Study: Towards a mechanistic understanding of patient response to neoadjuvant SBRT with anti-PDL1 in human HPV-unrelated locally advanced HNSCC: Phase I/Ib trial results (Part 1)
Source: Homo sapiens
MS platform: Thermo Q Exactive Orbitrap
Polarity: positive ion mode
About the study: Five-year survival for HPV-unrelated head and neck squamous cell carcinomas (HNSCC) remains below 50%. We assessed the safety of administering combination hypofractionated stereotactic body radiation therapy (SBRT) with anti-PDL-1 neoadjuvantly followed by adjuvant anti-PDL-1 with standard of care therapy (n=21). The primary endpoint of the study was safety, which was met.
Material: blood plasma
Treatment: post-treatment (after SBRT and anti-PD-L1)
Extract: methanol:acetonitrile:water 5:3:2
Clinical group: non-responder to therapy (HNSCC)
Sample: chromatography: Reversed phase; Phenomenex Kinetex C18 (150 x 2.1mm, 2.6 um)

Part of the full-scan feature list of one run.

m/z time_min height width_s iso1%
293.230 1.45 3.3e5 2 -
145.049 1.46 7.9e5 2 -
102.034 1.46 5.0e5 3 -
237.096 1.46 8.2e5 24 -
127.039 1.46 7.1e5 10 -
74.097 1.46 5.1e5 2 -
190.090 1.46 4.5e5 32 -
116.071 1.46 3.9e5 4 -
84.045 1.46 3.3e5 2 -
102.034 1.48 6.1e5 5 -
104.107 1.49 1.9e6 1 -
145.049 1.49 7.3e5 2 -
295.929 1.49 6.5e5 6 -
74.097 1.49 5.8e5 1 5
84.064 1.49 5.2e5 3 -
76.040 1.50 6.8e5 5 -
85.077 1.51 3.7e5 1 -
79.022 1.53 7.9e5 7 -
74.097 1.53 6.2e5 3 -
119.082 1.54 4.1e5 4 -
88.040 1.54 3.3e5 3 -
295.927 1.55 5.1e5 1 -
315.079 1.55 1.3e7 25 -
102.056 1.55 1.4e6 16 -
469.177 1.55 7.0e5 11 16
84.064 1.55 5.3e5 4 -
113.060 1.55 5.0e5 4 -
177.087 1.56 2.3e7 18 -
104.107 1.56 1.7e6 4 6
131.082 1.56 9.0e5 18 -
90.526 1.56 4.7e5 1 -
129.066 1.56 4.0e5 6 -
116.071 1.56 3.9e5 11 -
76.040 1.56 8.1e5 10 -
79.022 1.56 7.8e5 14 4
134.045 1.56 6.0e5 8 -
118.050 1.56 4.4e5 5 -
119.082 1.58 5.7e5 3 -
84.045 1.58 3.5e5 3 -
90.526 1.58 4.2e5 3 -
84.081 1.58 3.3e5 3 -
290.308 1.59 5.6e5 2 -
295.926 1.59 5.3e5 1 -
104.107 1.61 1.1e6 3 -
88.040 1.61 3.3e5 5 -
178.090 1.62 1.4e6 18 -
127.039 1.62 7.5e5 13 15
297.083 1.62 3.8e5 15 -
134.045 1.63 5.0e5 3 -
124.039 1.63 3.3e5 3 -
104.107 1.63 1.9e6 4 -
74.097 1.63 6.0e5 4 6
90.526 1.63 4.2e5 9 -
145.049 1.65 8.0e5 11 -
113.060 1.65 5.7e5 3 -
104.107 1.69 1.8e6 2 7
123.055 1.69 3.7e5 6 -
187.071 1.70 7.6e6 9 7
118.086 1.70 2.8e6 17 -
74.097 1.70 8.8e5 4 -
143.081 1.70 6.2e5 7 -
118.050 1.70 5.3e5 7 -
129.066 1.71 1.0e6 8 -
195.123 1.71 6.1e5 5 -
136.062 1.71 8.4e5 30 -
185.128 1.71 8.2e5 2 14
145.049 1.71 6.2e5 5 -
290.308 1.71 4.6e5 5 -
295.928 1.71 4.5e5 5 -
116.071 1.71 4.1e5 16 10
219.043 1.72 3.3e5 2 -
205.097 1.72 4.2e7 1 12
188.070 1.72 4.0e7 1 12
154.122 1.72 6.4e6 2 9
146.060 1.72 1.2e6 1 6
159.092 1.72 9.4e5 1 12
239.148 1.72 7.0e5 1 -
132.081 1.72 6.5e5 1 -
137.096 1.72 6.2e5 2 -
118.065 1.72 6.0e5 2 -
172.133 1.73 7.1e7 2 10
152.071 1.73 1.1e6 2 12
113.060 1.73 6.0e5 4 -
110.020 1.73 3.7e5 3 -
124.039 1.73 3.3e5 5 -
76.040 1.73 8.8e5 3 -
158.117 1.74 8.7e5 1 7
94.046 1.74 5.1e5 4 -
344.227 1.74 5.1e5 2 -
247.144 1.75 7.2e6 2 15
159.076 1.75 2.4e6 10 7
246.170 1.75 2.2e6 1 13
205.082 1.75 1.7e6 15 -
119.082 1.75 1.4e6 15 6
129.066 1.75 1.0e6 2 7
186.539 1.75 9.8e5 8 12
388.254 1.75 6.0e5 1 13
188.074 1.75 5.0e5 2 -
114.066 1.75 4.6e5 32 -
123.055 1.75 4.0e5 15 -
